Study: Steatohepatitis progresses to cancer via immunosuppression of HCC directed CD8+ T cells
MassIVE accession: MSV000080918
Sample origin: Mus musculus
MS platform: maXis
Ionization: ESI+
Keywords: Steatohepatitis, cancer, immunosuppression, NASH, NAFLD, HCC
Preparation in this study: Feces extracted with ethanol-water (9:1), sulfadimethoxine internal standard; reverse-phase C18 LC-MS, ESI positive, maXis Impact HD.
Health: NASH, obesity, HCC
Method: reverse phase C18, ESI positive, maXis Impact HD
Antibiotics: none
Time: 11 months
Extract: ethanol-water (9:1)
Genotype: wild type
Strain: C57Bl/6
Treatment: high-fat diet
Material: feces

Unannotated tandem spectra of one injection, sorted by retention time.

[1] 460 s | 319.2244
peak 81.0682 6
peak 125.1329 6
peak 183.0318 4
peak 226.2256 5
peak 299.2536 8
peak 299.2815 5
peak 301.1774 5
peak 301.2085 7
peak 317.2192 5
peak 319.2250 100

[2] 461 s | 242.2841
peak 81.0738 5
peak 97.1005 6
peak 178.9784 5
peak 179.0802 6
peak 188.0862 6
peak 190.9844 5
peak 194.1268 6
peak 215.0500 5
peak 223.1651 5
peak 242.2807 100

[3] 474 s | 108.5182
peak 79.0010 27
peak 87.0047 100
peak 96.0102 69
peak 98.0155 30
peak 105.0232 26

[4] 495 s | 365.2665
peak 109.1014 3
peak 148.1248 2
peak 253.1381 2
peak 282.1718 2
peak 295.1685 2
peak 305.1433 2
peak 348.1432 2
peak 349.2541 2
peak 363.2523 62
peak 365.2661 100

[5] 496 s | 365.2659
peak 176.0184 3
peak 214.0165 4
peak 241.1751 4
peak 325.9119 5
peak 345.3270 4
peak 346.6950 4
peak 347.2672 4
peak 348.1995 4
peak 363.2495 100
peak 365.2668 96

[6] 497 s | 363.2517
peak 136.9305 4
peak 181.9931 4
peak 275.1288 3
peak 287.1758 3
peak 301.1754 4
peak 312.1783 4
peak 327.2314 4
peak 361.2354 14
peak 361.3145 5
peak 363.2495 100

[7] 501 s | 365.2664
peak 169.1180 6
peak 188.8968 6
peak 230.9769 6
peak 251.0820 6
peak 267.2073 6
peak 304.8898 6
peak 319.2263 6
peak 326.1025 8
peak 363.2477 100
peak 365.2661 82

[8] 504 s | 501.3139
peak 195.0025 13
peak 327.2903 55
peak 328.2899 15
peak 341.3058 36
peak 443.2514 16
peak 461.2621 100
peak 462.2705 20
peak 470.7777 11
peak 477.2256 10
peak 501.3152 78

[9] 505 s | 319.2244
peak 94.0197 3
peak 98.1023 3
peak 112.0288 2
peak 173.1329 3
peak 206.9704 3
peak 263.7654 3
peak 285.2453 4
peak 300.2880 4
peak 303.2268 3
peak 319.2223 100

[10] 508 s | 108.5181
peak 87.0061 26
peak 98.5144 100
peak 98.5386 5
peak 100.3041 9

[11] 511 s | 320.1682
peak 88.0409 32
peak 136.9301 34
peak 154.9419 23
peak 162.1335 28
peak 192.9577 25
peak 228.9710 30
peak 240.1006 38
peak 291.1703 60
peak 299.6750 100
peak 308.3331 25

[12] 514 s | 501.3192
peak 155.0076 5
peak 327.2880 100
peak 328.2911 24
peak 347.2314 5
peak 347.7376 4
peak 463.2878 9
peak 481.2974 9
peak 483.3051 4
peak 499.3077 4
peak 501.3195 79

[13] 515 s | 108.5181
peak 87.0048 100
peak 98.0126 61

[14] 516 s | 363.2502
peak 164.1529 3
peak 195.1210 9
peak 205.1900 3
peak 317.1816 4
peak 319.2455 3
peak 320.1453 10
peak 341.1465 3
peak 361.2336 4
peak 361.2766 6
peak 363.2535 100

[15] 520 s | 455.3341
peak 95.0875 3
peak 115.0352 3
peak 123.1146 2
peak 177.1632 2
peak 284.2539 3
peak 363.2927 4
peak 435.2247 2
peak 452.3968 3
peak 453.3027 4
peak 455.3326 100

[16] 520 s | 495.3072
peak 155.0117 100
peak 173.0211 28
peak 229.0492 38
peak 294.3151 30
peak 360.1518 45
peak 361.1550 32
peak 466.3262 47
peak 493.2885 34
peak 493.3222 28
peak 495.3057 75

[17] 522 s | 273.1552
peak 118.9203 88
peak 136.9320 100
peak 139.9261 47
peak 154.9417 82
peak 172.9495 35
peak 190.9613 43
peak 229.0039 36
peak 253.1415 40
peak 262.1499 72
peak 271.1544 54

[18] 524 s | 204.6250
peak 81.0720 15
peak 83.0872 11
peak 131.0022 52
peak 135.1194 14
peak 149.0139 86
peak 167.0209 40
peak 184.1163 10
peak 193.1174 100
peak 195.1156 10
peak 202.1219 38

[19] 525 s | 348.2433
peak 112.0288 19
peak 131.0028 11
peak 223.0498 15
peak 230.1362 17
peak 237.2209 13
peak 293.1790 10
peak 311.1882 34
peak 311.2594 7
peak 329.1992 17
peak 348.2425 100

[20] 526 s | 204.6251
peak 80.0591 19
peak 81.0720 46
peak 123.1203 15
peak 131.0008 54
peak 132.0851 14
peak 149.0126 87
peak 167.0226 39
peak 184.1081 31
peak 193.1178 100
peak 202.1199 66

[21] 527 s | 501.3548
peak 129.0690 3
peak 277.2058 3
peak 328.2952 4
peak 329.2825 4
peak 373.2837 4
peak 465.3689 4
peak 467.3128 3
peak 499.3272 3
peak 499.3850 5
peak 501.3540 100

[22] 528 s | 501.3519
peak 109.1038 7
peak 237.2331 5
peak 279.1791 6
peak 328.2966 6
peak 345.2451 6
peak 498.3170 5
peak 498.4435 5
peak 499.3127 5
peak 499.3626 5
peak 501.3564 100

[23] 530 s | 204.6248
peak 81.0716 6
peak 95.0853 10
peak 121.0991 5
peak 131.0032 36
peak 149.0131 33
peak 150.0179 6
peak 167.0220 22
peak 184.1135 9
peak 193.1167 100
peak 202.1209 11

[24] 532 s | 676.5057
peak 293.1789 3
peak 311.1905 5
peak 348.2423 24
peak 348.7444 12
peak 349.2467 3
peak 351.2505 100
peak 352.2529 16
peak 512.3745 17
peak 512.8750 12
peak 513.3798 3

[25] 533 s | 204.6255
peak 83.0935 12
peak 131.0023 58
peak 132.0057 9
peak 135.1179 19
peak 146.0649 7
peak 149.0133 44
peak 167.0218 50
peak 184.1077 28
peak 193.1170 100
peak 202.1241 19

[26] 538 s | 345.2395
peak 121.0554 7
peak 161.0139 8
peak 163.1120 7
peak 182.0188 6
peak 211.0634 11
peak 233.2319 8
peak 299.2537 7
peak 311.2983 7
peak 327.6571 9
peak 345.2379 100

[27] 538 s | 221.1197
peak 91.0557 18
peak 131.0004 13
peak 133.0986 20
peak 144.0689 11
peak 149.0096 16
peak 155.0731 19
peak 155.9323 10
peak 175.0934 13
peak 201.1620 16
peak 221.1183 100

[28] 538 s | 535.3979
peak 86.0993 8
peak 104.1082 36
peak 124.9994 8
peak 184.0730 100
peak 379.2452 8
peak 379.7560 7
peak 517.3853 8
peak 532.3731 9
peak 533.3766 22
peak 535.3986 12

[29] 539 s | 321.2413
peak 81.0710 6
peak 85.1059 6
peak 95.0506 10
peak 111.0271 7
peak 135.1187 7
peak 149.0997 10
peak 163.1117 8
peak 274.1811 8
peak 305.2451 20
peak 321.2394 100

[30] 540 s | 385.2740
peak 79.0559 13
peak 81.0724 11
peak 95.0851 19
peak 117.0694 15
peak 119.0852 15
peak 129.0687 10
peak 131.0860 19
peak 148.1251 11
peak 184.0702 11
peak 385.2776 100

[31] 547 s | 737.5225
peak 184.0726 15
peak 263.2360 16
peak 335.1656 17
peak 382.2449 40
peak 382.7455 18
peak 383.2452 100
peak 383.7453 45
peak 384.2445 45
peak 384.7441 13
peak 411.2043 11

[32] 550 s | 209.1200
peak 93.0609 14
peak 117.0746 11
peak 119.0833 13
peak 131.0004 22
peak 160.0853 15
peak 171.0210 13
peak 171.0799 12
peak 172.1020 11
peak 181.1065 21
peak 209.1210 100

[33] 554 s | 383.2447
peak 81.0716 23
peak 109.1022 17
peak 123.1156 39
peak 137.1313 23
peak 245.2263 28
peak 257.0299 19
peak 263.2369 100
peak 335.1645 70
peak 336.1729 17
peak 337.2777 17

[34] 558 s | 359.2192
peak 93.0720 2
peak 137.1344 3
peak 149.0120 2
peak 203.0229 2
peak 209.8627 3
peak 317.1717 2
peak 318.3224 2
peak 319.1769 3
peak 335.1926 4
peak 359.2195 100

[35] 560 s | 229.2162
peak 111.0831 10
peak 130.0891 10
peak 139.1076 12
peak 142.9512 18
peak 148.0892 12
peak 173.1823 11
peak 193.0578 10
peak 195.1216 10
peak 204.9668 10
peak 229.2140 100

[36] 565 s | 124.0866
peak 84.0459 11
peak 124.0871 100

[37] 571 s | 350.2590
peak 112.0293 22
peak 131.0013 11
peak 223.0500 16
peak 231.1415 15
peak 239.2378 16
peak 313.2729 31
peak 331.2159 12
peak 331.2829 11
peak 348.2601 13
peak 350.2585 100

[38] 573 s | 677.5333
peak 231.1398 3
peak 299.1993 4
peak 347.2561 100
peak 348.2587 16
peak 349.2633 6
peak 350.7540 2
peak 353.2635 21
peak 515.3996 3
peak 674.4626 10
peak 675.4792 24

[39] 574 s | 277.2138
peak 92.0575 6
peak 119.0867 7
peak 123.1190 7
peak 131.0006 7
peak 132.0899 8
peak 133.1008 6
peak 134.0809 6
peak 223.9218 7
peak 241.1462 8
peak 277.2120 100

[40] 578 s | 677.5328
peak 231.1435 14
peak 331.2159 14
peak 347.2561 46
peak 348.2577 12
peak 350.2580 96
peak 350.7600 40
peak 353.2659 100
peak 515.3981 92
peak 515.8994 50
peak 516.4025 17

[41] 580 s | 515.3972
peak 223.0475 5
peak 231.1424 13
peak 313.2063 9
peak 331.2149 9
peak 350.2584 100
peak 350.7599 33
peak 351.2640 9
peak 387.2408 10
peak 513.3555 10
peak 515.3982 16

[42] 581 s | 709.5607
peak 184.0736 2
peak 350.2597 2
peak 353.2173 3
peak 353.2661 100
peak 354.2706 20
peak 363.2651 4
peak 377.2661 4
peak 379.2813 98
peak 380.2861 17
peak 381.2916 3

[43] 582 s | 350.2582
peak 117.0690 25
peak 121.1038 37
peak 131.0005 35
peak 149.0122 24
peak 295.0956 22
peak 305.2238 24
peak 313.2029 31
peak 313.2756 37
peak 331.2153 58
peak 350.2544 100

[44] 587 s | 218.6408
peak 98.9755 13
peak 100.9924 9
peak 121.0996 13
peak 131.0007 28
peak 149.0119 63
peak 153.1417 11
peak 167.0224 20
peak 207.1328 100
peak 217.0755 16
peak 217.1052 14

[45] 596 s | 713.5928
peak 184.0719 41
peak 265.2532 80
peak 339.2925 58
peak 357.2986 100
peak 358.3033 22
peak 359.2528 24
peak 359.7588 24
peak 376.2740 23
peak 539.4249 28
peak 554.4173 20

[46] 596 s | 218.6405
peak 98.9795 9
peak 100.9924 9
peak 131.0010 21
peak 149.0126 65
peak 177.1674 9
peak 191.1358 9
peak 198.1267 10
peak 207.1319 100
peak 216.1331 8
peak 217.1364 9

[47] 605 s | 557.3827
peak 167.0691 5
peak 376.2989 4
peak 478.3424 4
peak 539.3854 5
peak 539.4492 5
peak 554.2588 19
peak 555.2633 6
peak 555.3720 21
peak 555.4324 6
peak 557.3794 100

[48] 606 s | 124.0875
peak 123.0597 15
peak 123.0920 16
peak 124.0154 6
peak 124.0401 75
peak 124.0621 12
peak 124.0873 100
peak 124.1101 4

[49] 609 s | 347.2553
peak 345.2404 13
peak 347.2550 100

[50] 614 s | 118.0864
peak 94.9400 5
peak 118.0858 100

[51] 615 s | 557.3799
peak 89.0617 3
peak 337.2870 4
peak 367.2562 4
peak 369.3431 4
peak 511.3481 3
peak 539.4515 4
peak 554.3624 4
peak 554.4242 4
peak 555.3653 8
peak 557.3828 100

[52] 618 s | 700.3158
peak 184.0737 40
peak 185.0763 3
peak 313.2699 3
peak 582.2559 3
peak 637.3094 3
peak 638.3117 3
peak 659.2896 100
peak 660.2924 35
peak 661.2961 4
peak 697.4655 4

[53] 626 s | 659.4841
peak 299.2594 5
peak 311.2934 18
peak 312.3017 5
peak 641.4599 4
peak 656.4516 8
peak 656.5248 5
peak 657.3441 4
peak 657.4688 33
peak 657.5424 8
peak 659.4864 100

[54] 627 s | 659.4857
peak 137.0984 3
peak 271.2148 3
peak 299.2603 3
peak 311.2935 8
peak 347.2726 3
peak 641.4797 5
peak 656.4684 5
peak 657.4723 51
peak 657.5354 11
peak 659.4854 100

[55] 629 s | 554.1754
peak 223.0621 61
peak 225.0427 52
peak 226.0414 19
peak 285.0108 33
peak 297.0858 18
peak 299.0622 48
peak 355.0714 56
peak 371.1007 100
peak 372.1033 28
peak 478.3298 18

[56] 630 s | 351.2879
peak 129.0564 7
peak 147.1146 4
peak 153.1057 5
peak 173.1341 4
peak 223.0930 5
peak 230.1209 4
peak 285.2165 4
peak 333.2741 4
peak 349.2705 100
peak 351.2835 61

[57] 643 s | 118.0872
peak 76.9359 11
peak 88.0048 6
peak 94.9451 6
peak 97.0098 7
peak 115.9665 5
peak 118.0870 100

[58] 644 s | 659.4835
peak 299.2574 3
peak 623.4688 3
peak 641.4619 4
peak 642.4875 3
peak 643.5145 2
peak 656.4656 8
peak 656.5273 3
peak 657.4700 36
peak 657.5449 7
peak 659.4858 100

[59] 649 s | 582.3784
peak 88.0412 14
peak 95.0866 13
peak 106.0519 17
peak 397.3680 100
peak 398.3622 22
peak 564.3571 17
peak 568.4166 15
peak 579.4140 18
peak 580.3627 17
peak 582.3734 85

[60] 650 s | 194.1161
peak 135.0438 54
peak 154.9674 8
peak 190.9906 6
peak 194.1166 100

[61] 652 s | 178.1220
peak 111.0928 8
peak 120.0770 7
peak 135.9421 4
peak 153.9380 5
peak 160.0729 9
peak 171.9471 5
peak 178.1192 100

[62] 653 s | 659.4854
peak 299.2627 5
peak 623.4666 5
peak 624.4771 3
peak 626.4803 3
peak 641.4685 3
peak 656.4704 9
peak 656.5355 7
peak 657.4756 41
peak 657.5497 15
peak 659.4843 100

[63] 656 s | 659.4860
peak 184.0781 4
peak 299.2665 5
peak 364.2590 4
peak 639.4682 4
peak 641.4700 3
peak 656.4580 5
peak 656.5280 7
peak 657.4708 33
peak 657.5506 10
peak 659.4829 100

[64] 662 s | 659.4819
peak 299.2590 7
peak 639.4631 14
peak 641.4651 4
peak 641.4839 4
peak 656.4608 7
peak 656.5273 8
peak 657.4067 5
peak 657.4695 34
peak 657.5458 17
peak 659.4866 100

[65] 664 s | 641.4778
peak 83.0889 3
peak 259.2026 4
peak 264.2697 4
peak 317.2004 3
peak 603.5128 3
peak 639.2924 3
peak 639.3861 7
peak 639.4512 13
peak 639.5331 4
peak 641.4734 100

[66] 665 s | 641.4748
peak 165.1671 4
peak 252.2631 4
peak 277.2228 4
peak 339.2880 5
peak 340.3350 5
peak 363.2620 4
peak 638.4933 5
peak 639.4600 24
peak 639.5083 4
peak 641.4745 100

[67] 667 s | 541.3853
peak 99.1171 8
peak 133.0822 9
peak 191.0621 8
peak 219.0950 8
peak 300.2899 18
peak 307.2654 8
peak 503.4116 10
peak 538.4162 13
peak 539.3693 20
peak 541.3874 100

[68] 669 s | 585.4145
peak 77.0424 7
peak 109.1018 10
peak 275.1558 7
peak 299.1366 80
peak 300.1432 12
peak 397.3687 13
peak 582.3674 16
peak 583.3967 18
peak 583.4473 7
peak 585.4116 100

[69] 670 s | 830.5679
peak 86.0973 14
peak 146.9823 13
peak 184.0740 100
peak 634.4244 5
peak 647.5009 7
peak 648.5075 14
peak 771.5111 11
peak 826.5756 8
peak 828.5302 6
peak 830.5638 68

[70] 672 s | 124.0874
peak 122.0576 2
peak 124.0876 100

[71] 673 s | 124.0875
peak 115.9651 8
peak 124.0879 100

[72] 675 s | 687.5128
peak 163.1429 3
peak 184.0738 5
peak 342.2100 5
peak 547.5101 5
peak 641.4857 4
peak 684.4709 8
peak 684.5309 9
peak 685.4376 42
peak 685.5066 23
peak 687.5179 100

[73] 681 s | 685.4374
peak 184.0722 15
peak 319.2682 6
peak 339.2959 6
peak 340.2940 7
peak 682.5236 7
peak 683.4010 6
peak 683.4412 6
peak 683.4829 13
peak 683.5178 8
peak 685.4408 100

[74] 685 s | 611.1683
peak 223.0627 55
peak 266.9977 20
peak 281.0528 20
peak 285.0100 37
peak 299.0620 25
peak 355.0679 70
peak 359.0356 24
peak 371.0995 100
peak 609.3467 24
peak 609.5021 21

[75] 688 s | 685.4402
peak 277.2032 4
peak 307.2634 4
peak 311.2635 5
peak 547.5176 5
peak 667.5029 4
peak 682.4706 5
peak 682.5267 6
peak 683.4948 11
peak 683.5711 8
peak 685.4396 100

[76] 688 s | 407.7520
peak 184.0729 58
peak 217.0420 20
peak 239.0621 26
peak 269.1046 21
peak 289.1394 21
peak 334.1685 23
peak 335.1624 21
peak 337.1665 100
peak 339.1514 39
peak 389.2693 19

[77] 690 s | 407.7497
peak 184.0757 56
peak 185.0105 30
peak 256.0307 17
peak 260.0086 17
peak 334.1699 19
peak 337.1649 100
peak 338.1620 24
peak 339.1552 29
peak 367.2054 30
peak 369.1907 16

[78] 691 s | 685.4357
peak 135.1146 3
peak 184.0726 5
peak 312.2581 3
peak 325.2760 3
peak 540.5101 3
peak 670.5201 3
peak 682.4564 3
peak 683.4857 5
peak 683.5291 4
peak 685.4356 100

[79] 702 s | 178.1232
peak 135.9244 8
peak 138.0906 8
peak 162.1023 7
peak 163.0877 12
peak 178.1209 100

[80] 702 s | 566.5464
peak 252.2705 9
peak 264.2682 100
peak 265.2704 26
peak 282.2769 20
peak 283.2847 6
peak 300.2890 6
peak 530.5300 7
peak 548.5405 52
peak 549.5415 16
peak 566.5491 8

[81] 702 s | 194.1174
peak 135.0394 21
peak 194.1153 100

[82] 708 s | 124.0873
peak 123.0586 2
peak 123.0913 11
peak 124.0398 18
peak 124.0876 100

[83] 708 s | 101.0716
peak 88.9981 5
peak 98.0085 6
peak 99.0060 7
peak 101.0714 100

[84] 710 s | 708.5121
peak 184.0747 31
peak 439.2041 39
peak 495.2662 74
peak 551.3281 60
peak 552.3309 28
peak 607.3909 79
peak 608.3928 28
peak 663.4550 74
peak 664.4583 39
peak 708.5122 100

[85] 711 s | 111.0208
peak 84.0605 15
peak 88.0065 100
peak 89.8711 13
peak 97.0107 97
peak 100.0089 24
peak 101.0125 31
peak 106.0159 50

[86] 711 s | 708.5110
peak 383.1374 21
peak 439.2033 59
peak 495.2668 71
peak 496.2711 19
peak 551.3300 53
peak 607.3906 57
peak 608.3938 31
peak 663.4510 77
peak 664.4583 33
peak 708.5139 100

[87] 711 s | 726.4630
peak 124.9989 2
peak 184.0736 39
peak 185.0756 3
peak 186.0768 2
peak 495.2683 2
peak 607.3939 2
peak 663.4636 2
peak 685.4371 100
peak 686.4410 36
peak 687.4405 10

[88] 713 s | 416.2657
peak 395.7576 100
peak 396.2534 33
peak 396.7567 38
peak 397.2500 60
peak 397.7480 39
peak 403.2731 33
peak 404.7618 59
peak 405.2562 37
peak 405.7574 29
peak 406.2623 35

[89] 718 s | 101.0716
peak 89.0051 11
peak 93.0602 9
peak 101.0716 100

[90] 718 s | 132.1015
peak 86.0976 100
peak 87.0331 11
peak 87.0954 7
peak 88.0069 10
peak 98.0133 10
peak 115.9642 6
peak 120.0201 12
peak 121.9647 10
peak 132.1002 94

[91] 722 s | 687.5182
peak 124.9982 6
peak 184.0737 63
peak 185.0804 5
peak 670.4933 3
peak 684.4828 5
peak 684.5432 3
peak 685.2858 3
peak 685.4392 100
peak 685.4975 26
peak 687.5194 100

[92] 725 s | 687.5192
peak 86.0993 2
peak 184.0736 44
peak 235.1255 3
peak 279.2281 3
peak 307.2600 2
peak 364.2593 2
peak 684.5126 6
peak 685.4370 52
peak 685.5034 34
peak 687.5186 100

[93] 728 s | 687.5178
peak 184.0733 52
peak 195.1692 4
peak 393.2036 4
peak 669.5098 4
peak 683.5368 4
peak 684.4812 8
peak 684.5330 7
peak 685.4434 34
peak 685.5011 28
peak 687.5184 100

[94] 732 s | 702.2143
peak 184.0730 100
peak 223.0644 26
peak 281.0504 34
peak 283.0325 29
peak 297.0822 33
peak 355.0721 47
peak 371.1002 58
peak 445.1267 52
peak 699.5146 66
peak 700.5073 38

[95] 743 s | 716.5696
peak 184.0733 42
peak 252.2693 18
peak 264.2695 100
peak 265.2734 18
peak 282.2793 7
peak 518.4959 17
peak 536.5079 24
peak 577.5199 11
peak 698.5572 43
peak 699.5608 16

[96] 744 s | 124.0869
peak 83.0581 2
peak 124.0868 100

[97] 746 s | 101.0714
peak 100.0724 11
peak 100.5089 7
peak 101.0525 13
peak 101.0725 100

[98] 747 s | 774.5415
peak 125.0011 7
peak 164.0072 8
peak 184.0737 100
peak 185.0762 8
peak 629.5524 6
peak 731.4979 14
peak 732.5010 8
peak 770.5906 5
peak 772.5841 25
peak 774.5384 51

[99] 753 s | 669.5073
peak 82.0766 3
peak 114.0724 3
peak 261.1621 3
peak 291.1464 4
peak 648.6448 4
peak 665.4603 3
peak 666.4868 4
peak 666.5681 3
peak 667.4878 11
peak 669.5110 100

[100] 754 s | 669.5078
peak 175.1471 4
peak 274.2021 3
peak 344.2277 4
peak 362.2396 6
peak 666.4710 6
peak 666.5766 3
peak 667.4447 4
peak 667.4894 8
peak 667.5188 8
peak 669.5108 100

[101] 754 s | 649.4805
peak 289.2639 10
peak 342.2076 7
peak 509.4568 13
peak 510.4580 12
peak 517.1093 7
peak 646.4366 7
peak 646.5157 31
peak 647.4331 14
peak 647.5043 36
peak 649.4869 100

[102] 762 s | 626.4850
peak 115.0855 32
peak 247.1637 7
peak 318.2158 11
peak 346.2494 13
peak 347.3057 7
peak 365.3128 8
peak 366.3080 12
peak 383.3279 11
peak 384.3319 7
peak 626.4838 100

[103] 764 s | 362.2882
peak 106.0651 100
peak 107.0637 4
peak 189.0729 4
peak 233.1136 6
peak 253.1414 5
peak 256.1375 7
peak 259.1684 6
peak 320.1057 6
peak 337.1617 5
peak 360.2377 6

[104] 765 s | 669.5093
peak 123.1198 4
peak 184.0720 4
peak 307.2602 5
peak 364.2595 6
peak 525.4747 17
peak 650.6042 4
peak 650.6376 4
peak 666.4971 8
peak 667.4965 23
peak 669.5082 100

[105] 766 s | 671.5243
peak 261.2186 3
peak 263.1629 9
peak 264.1621 3
peak 319.2271 4
peak 321.2032 3
peak 364.2568 9
peak 668.5072 5
peak 669.4312 6
peak 669.5087 83
peak 671.5209 100

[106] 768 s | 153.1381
peak 95.0489 6
peak 153.1388 100

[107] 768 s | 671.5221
peak 263.1607 3
peak 264.1648 3
peak 291.1328 2
peak 347.2540 5
peak 364.2582 6
peak 365.2586 2
peak 668.4930 8
peak 669.5076 56
peak 669.5790 3
peak 671.5226 100

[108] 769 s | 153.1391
peak 97.0762 7
peak 153.1375 100

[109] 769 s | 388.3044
peak 106.0655 100
peak 107.0668 5
peak 142.9923 6
peak 212.0742 6
peak 330.2228 7
peak 341.1739 5
peak 372.2724 7
peak 386.2615 8
peak 386.2963 10
peak 388.3053 9

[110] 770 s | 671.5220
peak 194.1273 2
peak 263.1666 9
peak 307.2658 3
peak 319.2301 2
peak 364.2597 6
peak 365.2725 2
peak 668.4837 8
peak 669.4241 4
peak 669.5095 56
peak 671.5230 100

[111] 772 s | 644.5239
peak 151.1493 12
peak 261.2197 11
peak 294.2462 14
peak 403.3649 17
peak 489.3865 12
peak 500.1739 12
peak 585.4851 11
peak 641.4729 77
peak 642.4794 31
peak 644.5195 100

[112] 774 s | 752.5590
peak 164.0074 25
peak 184.0734 38
peak 361.2739 100
peak 362.2740 23
peak 392.2942 16
peak 611.5462 25
peak 613.5438 12
peak 749.5166 21
peak 750.5453 36
peak 752.5530 57

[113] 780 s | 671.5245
peak 135.0815 2
peak 210.8221 2
peak 263.1576 2
peak 295.1867 2
peak 347.2577 3
peak 668.5026 6
peak 668.6171 3
peak 669.4269 3
peak 669.5101 35
peak 671.5236 100

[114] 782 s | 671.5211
peak 87.0450 3
peak 125.0983 3
peak 263.1626 6
peak 279.1623 3
peak 331.2524 4
peak 347.2537 8
peak 364.2611 6
peak 669.4119 5
peak 669.5071 54
peak 671.5204 100

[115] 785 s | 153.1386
peak 98.0582 7
peak 153.1360 100

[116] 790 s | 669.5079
peak 95.0882 5
peak 194.1281 3
peak 205.1152 4
peak 275.1617 5
peak 303.1539 3
peak 307.2728 4
peak 362.2442 4
peak 666.5138 3
peak 667.4880 12
peak 669.5085 100

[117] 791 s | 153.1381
peak 125.1009 5
peak 153.1398 100

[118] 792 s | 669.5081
peak 194.1280 3
peak 215.1845 2
peak 275.1639 3
peak 305.1732 4
peak 362.2428 4
peak 529.4982 3
peak 666.4796 3
peak 667.4867 9
peak 667.5387 3
peak 669.5060 100
